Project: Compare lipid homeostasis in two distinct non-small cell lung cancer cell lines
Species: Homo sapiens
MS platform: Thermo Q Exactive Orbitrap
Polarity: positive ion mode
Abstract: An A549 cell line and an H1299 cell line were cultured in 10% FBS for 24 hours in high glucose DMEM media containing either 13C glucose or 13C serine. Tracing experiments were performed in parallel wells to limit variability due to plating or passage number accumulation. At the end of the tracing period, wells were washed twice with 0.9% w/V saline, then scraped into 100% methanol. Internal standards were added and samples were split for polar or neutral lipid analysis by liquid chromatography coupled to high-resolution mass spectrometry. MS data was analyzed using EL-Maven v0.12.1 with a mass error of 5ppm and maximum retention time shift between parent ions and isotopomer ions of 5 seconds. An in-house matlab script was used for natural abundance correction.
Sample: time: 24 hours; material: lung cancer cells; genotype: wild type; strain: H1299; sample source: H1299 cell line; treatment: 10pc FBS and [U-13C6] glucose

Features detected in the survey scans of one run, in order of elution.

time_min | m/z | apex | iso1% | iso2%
1.38 | 346.065 | 3.0e5 | 24 | -
1.40 | 324.083 | 3.3e5 | 28 | -
1.42 | 613.159 | 1.8e6 | 24 | 5
1.42 | 615.165 | 7.4e5 | 32 | 6
1.42 | 621.132 | 5.6e5 | - | -
1.43 | 476.164 | 8.9e5 | 13 | 18
1.43 | 519.127 | 3.2e5 | 18 | 29
1.43 | 315.149 | 2.5e6 | 6 | -
1.43 | 312.104 | 1.6e6 | 26 | 4
1.43 | 410.026 | 8.9e5 | 28 | 23
1.43 | 669.133 | 3.6e5 | - | -
1.44 | 307.084 | 1.4e6 | 26 | -
1.44 | 635.141 | 6.1e5 | - | -
1.44 | 312.093 | 4.2e5 | 23 | 16
1.45 | 674.149 | 9.0e5 | - | -
1.45 | 332.069 | 5.3e5 | - | -
1.45 | 337.578 | 3.6e5 | - | -
1.46 | 332.079 | 2.7e6 | 22 | 18
1.46 | 337.131 | 1.3e6 | 5 | -
1.46 | 346.046 | 8.9e5 | 11 | 22
1.49 | 643.114 | 5.3e5 | 32 | 20
1.50 | 331.076 | 1.6e6 | - | -
1.50 | 600.080 | 3.0e5 | 21 | 23
1.51 | 441.176 | 3.0e5 | - | -
1.52 | 665.096 | 3.3e5 | - | -
1.52 | 537.194 | 3.3e5 | - | -
1.53 | 433.992 | 6.5e5 | - | -
1.53 | 341.060 | 3.8e5 | - | -
1.53 | 346.131 | 3.8e5 | - | -
1.54 | 491.951 | 6.9e5 | - | -
1.54 | 329.923 | 5.1e5 | - | -
1.54 | 605.871 | 4.6e5 | - | -
1.54 | 387.882 | 3.5e5 | - | -
1.54 | 665.826 | 3.5e5 | - | -
1.55 | 431.995 | 1.9e6 | - | -
1.55 | 271.964 | 1.9e6 | - | -
1.55 | 489.954 | 1.0e6 | - | -
1.55 | 607.868 | 5.7e5 | - | -
1.55 | 340.047 | 4.5e5 | - | -
1.55 | 331.920 | 4.0e5 | - | -
